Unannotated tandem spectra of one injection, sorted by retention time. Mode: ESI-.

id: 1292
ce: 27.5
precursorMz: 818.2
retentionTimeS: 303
peakList:
  379.1: 14
  380.0: 11
  671.5: 319
  697.5: 999
  698.5: 193
  741.4: 142
  756.5: 877
  766.4: 108
  767.6: 23
  768.6: 15
  773.2: 21
  799.2: 33

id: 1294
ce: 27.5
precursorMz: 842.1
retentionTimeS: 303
peakList:
  285.3: 37
  317.3: 13
  480.3: 20
  694.8: 49
  695.5: 322
  721.4: 545
  722.4: 117
  765.5: 74
  766.5: 14
  779.9: 253
  780.5: 999
  796.5: 18
  798.4: 20
  829.4: 26

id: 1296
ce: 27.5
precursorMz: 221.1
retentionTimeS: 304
peakList:
  123.1: 53
  177.1: 999
  201.2: 17
  203.1: 80

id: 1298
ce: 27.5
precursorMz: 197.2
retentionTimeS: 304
peakList:
  59.0: 6
  153.1: 10
  154.0: 7
  165.0: 18
  167.0: 5
  179.1: 207
  180.1: 5
  181.0: 10
  197.1: 999

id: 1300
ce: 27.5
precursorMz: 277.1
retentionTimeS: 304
peakList:
  205.1: 609
  233.1: 999

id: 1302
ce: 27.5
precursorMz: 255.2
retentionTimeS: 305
peakList:
  97.1: 30
  112.9: 256
  141.1: 999
  142.1: 30
  157.1: 22
  184.0: 15
  192.1: 15
  195.1: 15
  209.2: 25
  210.2: 46
  211.2: 154
  237.1: 386
  238.2: 45
  255.2: 61

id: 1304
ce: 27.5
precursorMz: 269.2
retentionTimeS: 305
peakList:
  127.0: 143
  139.1: 310
  141.1: 276
  142.9: 104
  155.1: 133
  157.2: 97
  221.3: 61
  223.2: 86
  225.2: 999
  226.3: 112
  250.5: 152
  251.3: 774
  252.2: 108
  269.3: 88

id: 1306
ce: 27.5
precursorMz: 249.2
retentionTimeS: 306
peakList:
  205.2: 999
  206.2: 123

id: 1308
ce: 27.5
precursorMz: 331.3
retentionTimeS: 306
peakList:
  313.3: 999
  314.3: 231
  331.4: 47

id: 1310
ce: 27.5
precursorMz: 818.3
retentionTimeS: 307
peakList:
  419.2: 12
  670.9: 33
  671.6: 323
  697.5: 999
  698.5: 194
  741.4: 127
  742.5: 31
  756.5: 967
  766.4: 171
  767.4: 55
  768.5: 13
  800.4: 10

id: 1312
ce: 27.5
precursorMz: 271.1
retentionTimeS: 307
peakList:
  113.0: 46
  127.0: 29
  139.1: 20
  141.0: 97
  155.1: 16
  172.2: 12
  225.2: 535
  226.3: 85
  252.2: 43
  253.1: 999
  254.2: 116
  269.3: 27
  271.2: 36

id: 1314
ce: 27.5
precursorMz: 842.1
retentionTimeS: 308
peakList:
  285.2: 43
  317.2: 12
  480.3: 19
  693.3: 15
  695.3: 365
  721.4: 484
  722.5: 112
  765.4: 74
  766.4: 20
  780.0: 294
  780.6: 999
  783.4: 10
  796.5: 12

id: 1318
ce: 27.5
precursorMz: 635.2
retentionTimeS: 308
peakList:
  227.1: 13
  245.0: 74
  253.3: 18
  307.1: 93
  389.2: 12
  407.3: 999
  408.4: 155
  463.2: 76
  464.2: 13
  481.2: 254
  482.2: 41
  543.2: 152
  544.3: 20
  617.2: 12

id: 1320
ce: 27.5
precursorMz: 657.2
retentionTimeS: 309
peakList:
  245.0: 349
  246.1: 19
  253.3: 106
  254.3: 21
  329.0: 425
  330.1: 21
  347.1: 19
  381.1: 49
  403.1: 74
  421.2: 28
  481.3: 999
  482.3: 239
  565.2: 468
  566.3: 109

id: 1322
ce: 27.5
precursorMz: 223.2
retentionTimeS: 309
peakList:
  82.9: 15
  97.1: 16
  177.1: 12
  179.0: 45
  187.2: 16
  203.1: 31
  205.2: 999
  206.2: 14
  223.1: 308

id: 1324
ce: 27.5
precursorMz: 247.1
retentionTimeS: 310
peakList:
  149.1: 102
  203.2: 999
  229.2: 33

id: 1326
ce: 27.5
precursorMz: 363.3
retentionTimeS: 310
peakList:
  143.0: 196
  189.0: 304
  201.1: 135
  231.4: 139
  286.9: 322
  288.5: 178
  300.1: 168
  301.4: 195
  305.2: 323
  319.2: 999
  321.4: 275
  330.4: 328
  345.1: 909
  346.3: 312

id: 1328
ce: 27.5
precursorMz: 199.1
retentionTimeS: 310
peakList:
  199.1: 999

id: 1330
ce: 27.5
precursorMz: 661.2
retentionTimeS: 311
peakList:
  227.0: 15
  245.1: 75
  279.3: 27
  307.1: 55
  381.0: 16
  415.2: 14
  433.3: 999
  434.2: 144
  489.2: 84
  490.3: 15
  507.2: 243
  508.2: 51
  569.1: 122
  570.4: 17

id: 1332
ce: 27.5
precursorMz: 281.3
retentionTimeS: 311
peakList:
  95.2: 21
  114.1: 42
  137.1: 36
  163.0: 180
  206.8: 370
  226.7: 31
  237.1: 70
  245.2: 22
  249.1: 38
  253.9: 24
  262.1: 23
  263.2: 981
  264.2: 128
  281.3: 999

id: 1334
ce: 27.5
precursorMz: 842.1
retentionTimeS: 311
peakList:
  285.3: 20
  480.4: 17
  693.4: 12
  694.7: 26
  695.4: 231
  721.5: 345
  722.5: 98
  754.8: 13
  765.3: 68
  766.5: 15
  767.5: 11
  780.4: 999

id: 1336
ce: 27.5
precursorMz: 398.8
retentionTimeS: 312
peakList:
  288.1: 72
  340.3: 72
  341.2: 54
  342.2: 65
  353.5: 39
  354.3: 141
  355.3: 113
  356.3: 82
  369.0: 64
  370.2: 999
  371.2: 165
  379.3: 45
  381.3: 45
  397.2: 79

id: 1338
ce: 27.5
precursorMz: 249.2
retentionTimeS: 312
peakList:
  151.2: 43
  205.2: 999
  229.2: 44
  231.2: 154
  232.0: 19
  247.2: 24

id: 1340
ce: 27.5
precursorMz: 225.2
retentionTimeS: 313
peakList:
  82.9: 5
  207.2: 48
  225.2: 999

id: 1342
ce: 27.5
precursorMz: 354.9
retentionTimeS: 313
peakList:
  199.0: 184
  200.0: 99
  293.2: 118
  296.4: 66
  297.2: 999
  310.0: 68
  311.2: 178
  312.3: 78
  321.9: 72
  326.3: 99
  327.4: 382
  336.1: 83
  337.2: 556
  338.4: 91

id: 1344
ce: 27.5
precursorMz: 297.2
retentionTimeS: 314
peakList:
  139.2: 172
  155.0: 152
  169.9: 38
  182.9: 999
  184.1: 158
  198.0: 78
  212.1: 31
  225.1: 56
  233.1: 57
  251.3: 28
  253.2: 816
  254.2: 149
  279.3: 46
  297.2: 170

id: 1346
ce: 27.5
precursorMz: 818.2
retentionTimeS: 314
peakList:
  671.5: 364
  697.5: 999
  698.5: 212
  741.4: 127
  742.6: 16
  756.6: 981
  766.5: 177
  767.5: 69
  768.5: 19

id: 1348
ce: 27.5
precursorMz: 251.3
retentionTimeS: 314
peakList:
  151.2: 15
  152.1: 37
  205.2: 133
  206.2: 999
  207.2: 92
  230.2: 25
  232.2: 95
  233.1: 13
  248.1: 77

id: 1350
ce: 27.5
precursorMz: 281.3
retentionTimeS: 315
peakList:
  97.1: 152
  111.0: 17
  237.3: 40
  263.1: 736
  281.2: 999

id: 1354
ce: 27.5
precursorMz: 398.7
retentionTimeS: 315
peakList:
  257.2: 100
  270.2: 35
  283.2: 28
  285.0: 156
  286.2: 26
  298.1: 41
  314.2: 61
  327.3: 369
  339.2: 38
  340.2: 14
  343.4: 208
  355.2: 927
  371.2: 999
  381.4: 29

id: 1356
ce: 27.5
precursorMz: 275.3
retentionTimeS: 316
peakList:
  177.2: 123
  231.3: 999
  239.2: 12
  257.3: 56

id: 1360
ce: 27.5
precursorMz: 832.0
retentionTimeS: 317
peakList:
  417.2: 23
  451.5: 24
  498.7: 40
  674.1: 29
  699.6: 999
  700.7: 435
  738.6: 35
  741.7: 779
  742.7: 362
  743.6: 24
  794.1: 85
  808.6: 37
  813.6: 26
  815.5: 53

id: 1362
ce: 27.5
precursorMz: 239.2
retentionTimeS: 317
peakList:
  193.9: 11
  194.9: 6
  221.1: 233
  222.1: 47
  223.0: 21
  239.2: 999

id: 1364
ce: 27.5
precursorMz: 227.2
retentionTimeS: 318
peakList:
  209.1: 44
  227.1: 999

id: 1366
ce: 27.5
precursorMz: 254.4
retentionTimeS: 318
peakList:
  101.9: 8
  167.1: 6
  196.9: 34
  211.2: 40
  213.2: 11
  217.2: 11
  233.2: 62
  234.4: 387
  235.4: 74
  238.0: 383
  239.1: 53
  240.0: 22
  254.3: 999

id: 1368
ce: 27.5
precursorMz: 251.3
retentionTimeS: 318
peakList:
  82.9: 20
  96.9: 15
  205.1: 16
  206.2: 10
  207.3: 35
  227.2: 10
  231.0: 34
  233.2: 999
  234.2: 95
  248.6: 13
  251.2: 105

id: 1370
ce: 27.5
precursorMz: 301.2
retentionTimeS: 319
peakList:
  177.2: 10
  203.3: 61
  257.3: 999
  283.2: 39

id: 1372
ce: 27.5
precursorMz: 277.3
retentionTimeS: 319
peakList:
  179.1: 78
  191.1: 40
  205.1: 11
  233.2: 999
  234.2: 131
  241.2: 12
  257.2: 46
  259.2: 317
  260.3: 29
  275.2: 33

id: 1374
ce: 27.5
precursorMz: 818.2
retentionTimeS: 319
peakList:
  671.4: 347
  697.5: 967
  698.4: 198
  741.4: 120
  742.4: 22
  756.5: 999
  766.4: 65
  767.5: 26

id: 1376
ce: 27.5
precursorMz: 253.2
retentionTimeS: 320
peakList:
  235.2: 136
  236.3: 11
  253.2: 999

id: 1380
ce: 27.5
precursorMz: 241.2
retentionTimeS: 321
peakList:
  223.2: 55
  241.2: 999

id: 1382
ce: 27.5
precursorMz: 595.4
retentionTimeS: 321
peakList:
  223.1: 33
  241.1: 404
  242.0: 20
  279.2: 999
  280.3: 210
  315.1: 470
  316.1: 40
  333.1: 15
  415.2: 789
  416.4: 144
  433.3: 19
  434.3: 12

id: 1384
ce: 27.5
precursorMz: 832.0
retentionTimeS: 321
peakList:
  417.4: 16
  444.4: 14
  699.6: 914
  700.6: 549
  730.5: 18
  741.7: 999
  742.7: 534
  768.8: 15
  770.3: 12
  773.8: 16
  798.2: 23
  801.5: 16
  815.7: 40
  816.6: 20

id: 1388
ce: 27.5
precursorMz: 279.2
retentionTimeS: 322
peakList:
  259.3: 82
  261.1: 999
  262.2: 210
  279.2: 25

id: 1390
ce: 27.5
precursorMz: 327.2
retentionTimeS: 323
peakList:
  191.2: 98
  229.2: 19
  249.1: 24
  283.2: 999
  284.3: 34
  309.1: 11

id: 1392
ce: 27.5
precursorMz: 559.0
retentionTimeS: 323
peakList:
  255.3: 13
  279.3: 93
  297.3: 28
  427.4: 999
  428.4: 355
  501.5: 12
  515.8: 13
  529.4: 16
  539.7: 11

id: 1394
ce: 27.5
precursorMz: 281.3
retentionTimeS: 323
peakList:
  83.1: 18
  244.2: 59
  260.3: 42
  262.2: 999
  263.2: 93

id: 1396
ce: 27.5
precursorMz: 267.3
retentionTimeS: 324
peakList:
  82.9: 68
  221.0: 12
  231.1: 26
  247.0: 24
  247.9: 20
  249.2: 820
  250.2: 155
  267.3: 999

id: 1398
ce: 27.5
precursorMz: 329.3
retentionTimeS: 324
peakList:
  231.3: 68
  251.1: 29
  285.2: 999
  286.3: 96
  311.2: 53
  312.4: 16

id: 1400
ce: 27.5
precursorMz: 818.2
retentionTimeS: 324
peakList:
  671.5: 317
  697.5: 999
  698.4: 181
  741.4: 103
  742.5: 39
  756.4: 950

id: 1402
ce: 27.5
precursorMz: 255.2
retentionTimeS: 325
peakList:
  110.9: 10
  237.3: 162
  238.2: 9
  255.2: 999

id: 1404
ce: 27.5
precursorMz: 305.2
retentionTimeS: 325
peakList:
  205.0: 14
  207.2: 73
  219.2: 11
  233.2: 12
  261.3: 999
  262.2: 33
  285.2: 70
  286.5: 18
  287.2: 221
  288.2: 42
  289.3: 11
  303.4: 42

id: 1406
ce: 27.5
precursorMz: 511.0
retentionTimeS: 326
peakList:
  255.4: 582
  257.1: 218
  265.6: 221
  282.3: 542
  283.3: 554
  284.2: 630
  308.4: 999
  309.3: 775
  462.9: 530
  467.5: 284
  468.3: 236
  478.4: 791
  479.5: 790
  492.5: 200

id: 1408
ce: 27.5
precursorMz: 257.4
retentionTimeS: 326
peakList:
  238.3: 999
  239.2: 46
  257.3: 617

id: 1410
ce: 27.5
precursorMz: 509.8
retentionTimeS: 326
peakList:
  244.1: 58
  281.4: 999
  282.3: 164
  283.4: 142
  308.3: 269
  309.4: 55
  311.8: 45
  324.5: 46
  325.3: 70
  460.7: 46
  476.4: 59
  477.6: 116
  478.5: 538
  508.3: 86

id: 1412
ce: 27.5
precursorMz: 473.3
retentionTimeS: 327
peakList:
  205.1: 713
  206.2: 103
  267.1: 157
  268.2: 22
  401.2: 30
  415.2: 13
  416.3: 36
  417.3: 11
  443.3: 134
  444.4: 48
  457.3: 780
  458.3: 696
  459.3: 115
  473.3: 999

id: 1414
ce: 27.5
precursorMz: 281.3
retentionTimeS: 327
peakList:
  83.0: 8
  123.0: 15
  169.1: 5
  182.2: 6
  221.1: 12
  225.1: 10
  249.3: 20
  253.4: 21
  261.2: 16
  263.3: 509
  264.2: 188
  281.3: 999

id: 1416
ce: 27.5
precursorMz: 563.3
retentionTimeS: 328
peakList:
  281.2: 999
  297.2: 12
  532.5: 10

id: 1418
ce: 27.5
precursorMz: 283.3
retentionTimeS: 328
peakList:
  97.0: 13
  111.1: 25
  127.9: 23
  139.1: 48
  149.9: 39
  152.2: 15
  184.1: 103
  223.1: 39
  239.5: 53
  254.3: 65
  262.5: 19
  264.3: 999
  265.2: 132
  283.2: 291

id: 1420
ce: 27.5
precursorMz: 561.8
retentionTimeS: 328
peakList:
  280.1: 18
  338.5: 58
  398.6: 16
  427.4: 501
  428.4: 999
  429.4: 531
  430.5: 72
  442.5: 15
  500.4: 41
  501.3: 21
  516.2: 23
  532.6: 37
  542.7: 83
  561.4: 41

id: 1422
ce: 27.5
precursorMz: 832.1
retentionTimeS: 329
peakList:
  241.1: 42
  253.2: 69
  389.1: 88
  551.3: 146
  553.4: 54
  569.2: 41
  577.3: 45
  697.3: 89
  699.5: 999
  700.8: 561
  741.6: 791
  742.7: 555
  756.5: 171
  770.3: 64

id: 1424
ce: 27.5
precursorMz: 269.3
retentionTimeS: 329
peakList:
  251.3: 336
  252.3: 20
  254.0: 6
  269.2: 999

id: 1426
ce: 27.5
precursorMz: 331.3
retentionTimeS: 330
peakList:
  233.3: 26
  287.3: 210
  288.4: 21
  313.3: 999
  314.4: 228
  331.3: 33

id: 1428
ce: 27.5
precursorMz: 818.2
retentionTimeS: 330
peakList:
  671.4: 333
  697.4: 859
  698.6: 189
  741.4: 129
  742.5: 20
  743.3: 12
  756.5: 999

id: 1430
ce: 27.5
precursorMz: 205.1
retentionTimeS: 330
peakList:
  189.1: 43
  190.1: 8
  205.1: 999

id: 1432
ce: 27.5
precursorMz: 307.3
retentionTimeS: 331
peakList:
  106.0: 12
  224.0: 12
  234.5: 12
  261.2: 22
  262.7: 14
  271.3: 39
  278.9: 10
  287.3: 57
  289.3: 999
  290.4: 249
  307.3: 12

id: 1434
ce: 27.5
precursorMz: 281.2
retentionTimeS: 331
peakList:
  82.9: 17
  128.8: 19
  169.2: 22
  195.0: 32
  197.3: 13
  236.5: 18
  253.0: 13
  261.0: 21
  262.5: 173
  263.2: 999
  264.2: 239
  265.2: 15
  279.6: 13
  281.3: 287

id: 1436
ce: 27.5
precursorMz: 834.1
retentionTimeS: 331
peakList:
  671.5: 267
  672.5: 36
  697.4: 762
  698.5: 215
  699.6: 25
  700.6: 61
  701.5: 29
  741.5: 83
  742.7: 67
  743.7: 29
  756.5: 999
  757.4: 172
  770.4: 55
  771.5: 27

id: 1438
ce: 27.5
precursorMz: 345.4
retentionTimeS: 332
peakList:
  313.3: 999
  314.3: 157
  327.3: 27
  331.3: 37
  332.4: 10

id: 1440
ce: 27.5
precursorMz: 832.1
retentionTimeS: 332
peakList:
  389.1: 48
  551.3: 94
  553.5: 40
  671.4: 63
  697.6: 163
  699.1: 166
  699.7: 947
  700.7: 957
  741.7: 805
  742.7: 999
  755.8: 42
  756.4: 187
  770.4: 93
  777.1: 53

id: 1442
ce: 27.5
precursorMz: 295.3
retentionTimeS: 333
peakList:
  181.0: 82
  182.9: 64
  197.2: 74
  209.1: 64
  236.7: 192
  237.4: 78
  249.5: 98
  251.2: 128
  259.1: 71
  267.3: 98
  277.2: 999
  278.2: 228
  293.0: 58
  295.2: 735

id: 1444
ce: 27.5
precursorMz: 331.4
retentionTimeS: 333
peakList:
  313.3: 999
  314.4: 179
  331.2: 35

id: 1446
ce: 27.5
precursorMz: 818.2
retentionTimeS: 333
peakList:
  671.4: 364
  697.4: 914
  698.6: 188
  741.4: 119
  742.5: 15
  756.5: 999

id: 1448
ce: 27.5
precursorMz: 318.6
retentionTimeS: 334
peakList:
  274.1: 90
  275.2: 21
  285.6: 102
  286.6: 18
  297.5: 222
  298.5: 999
  299.4: 413

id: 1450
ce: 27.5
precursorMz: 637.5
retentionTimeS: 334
peakList:
  295.4: 36
  317.4: 63
  318.6: 83
  504.7: 81
  505.4: 999
  506.5: 276
  581.3: 45
  587.8: 42
  588.9: 41
  591.0: 49
  592.5: 32
  604.6: 43
  619.3: 41
  637.6: 77

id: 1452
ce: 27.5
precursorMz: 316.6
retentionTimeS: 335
peakList:
  272.0: 20
  284.3: 13
  285.5: 63
  297.4: 999
  298.6: 29

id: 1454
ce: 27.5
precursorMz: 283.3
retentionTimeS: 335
peakList:
  189.0: 15
  220.5: 13
  265.3: 671
  266.4: 132
  283.2: 999

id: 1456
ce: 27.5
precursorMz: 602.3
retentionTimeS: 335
peakList:
  283.3: 342
  317.6: 128
  339.0: 82
  346.4: 90
  433.7: 72
  455.2: 999
  500.5: 111
  501.6: 157
  528.6: 109
  540.3: 962
  541.8: 67
  545.2: 98
  583.5: 85
  584.4: 117

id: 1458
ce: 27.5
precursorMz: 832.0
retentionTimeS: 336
peakList:
  241.1: 22
  253.4: 42
  254.3: 28
  297.1: 24
  389.3: 54
  551.4: 154
  699.6: 999
  700.6: 960
  717.3: 21
  741.6: 816
  742.7: 985
  777.2: 21
  802.2: 20
  816.5: 32

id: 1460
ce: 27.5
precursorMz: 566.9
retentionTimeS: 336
peakList:
  311.4: 227
  337.4: 255
  338.8: 123
  339.5: 339
  340.3: 188
  364.3: 322
  365.4: 286
  381.5: 148
  522.6: 181
  524.7: 115
  533.5: 282
  535.7: 999
  547.9: 123
  549.8: 212

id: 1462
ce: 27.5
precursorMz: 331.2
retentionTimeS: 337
peakList:
  313.3: 999
  314.4: 252
  331.3: 50

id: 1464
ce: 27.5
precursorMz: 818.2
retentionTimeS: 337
peakList:
  671.4: 373
  697.5: 949
  698.5: 205
  741.4: 142
  742.5: 31
  756.6: 999

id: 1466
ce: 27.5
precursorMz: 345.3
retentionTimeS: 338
peakList:
  313.3: 999
  314.3: 148
  327.2: 19
  331.2: 35

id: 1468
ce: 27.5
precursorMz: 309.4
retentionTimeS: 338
peakList:
  125.2: 45
  209.1: 136
  234.0: 39
  237.3: 43
  247.3: 92
  263.2: 37
  265.1: 51
  274.7: 34
  278.1: 69
  290.3: 114
  291.4: 999
  292.4: 66
  294.2: 49
  309.2: 394

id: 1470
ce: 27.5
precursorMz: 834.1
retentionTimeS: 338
peakList:
  671.4: 307
  672.5: 46
  697.5: 818
  698.5: 227
  699.5: 45
  700.7: 141
  701.7: 45
  741.4: 62
  742.6: 145
  743.7: 65
  744.8: 29
  756.5: 999
  757.6: 175
  770.4: 81

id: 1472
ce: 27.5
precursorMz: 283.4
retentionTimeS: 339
peakList:
  152.3: 52
  155.9: 46
  174.1: 57
  175.1: 46
  187.1: 42
  208.0: 34
  239.0: 163
  250.0: 50
  251.3: 60
  252.1: 52
  264.8: 313
  265.4: 547
  266.2: 150
  283.4: 999

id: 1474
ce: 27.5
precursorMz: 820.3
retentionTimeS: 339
peakList:
  671.4: 401
  672.6: 195
  697.5: 999
  698.4: 746
  699.4: 115
  741.4: 128
  742.4: 74
  756.5: 940
  757.5: 560

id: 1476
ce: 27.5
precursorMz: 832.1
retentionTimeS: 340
peakList:
  391.4: 15
  553.5: 22
  671.5: 13
  697.5: 28
  699.5: 942
  700.6: 667
  741.7: 999
  742.8: 553
  756.5: 44
  770.4: 60
  815.8: 13
  816.7: 23

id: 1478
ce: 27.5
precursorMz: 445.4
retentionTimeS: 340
peakList:
  191.0: 99
  192.0: 15
  295.3: 43
  296.4: 10
  313.4: 999
  314.3: 197
  331.3: 36
  332.4: 10
  415.3: 321
  416.4: 110
  427.4: 136
  428.4: 53

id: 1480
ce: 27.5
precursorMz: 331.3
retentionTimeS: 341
peakList:
  313.3: 999
  314.3: 167
  331.2: 33

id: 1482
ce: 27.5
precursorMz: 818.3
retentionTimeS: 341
peakList:
  671.4: 360
  697.5: 999
  698.5: 188
  741.5: 115
  742.5: 25
  756.4: 995

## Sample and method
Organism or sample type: Rattus norvegicus
Acquired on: Thermo Q Exactive Orbitrap
Preparation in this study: Brain hemisphere flash frozen in liquid nitrogen; reversed phase ACE Excel 2 C18-PFP column (100 x 2.1 mm, 2 um); Thermo Q Exactive Orbitrap, positive and negative modes.
Run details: method: negative mode, reversed phase C18-PFP; material: brain tissue; chromatography: Reversed phase; ACE Excel 2 C18-PFP (100 x 2.1mm, 2um)
Project: Cocaine administration and withdrawal
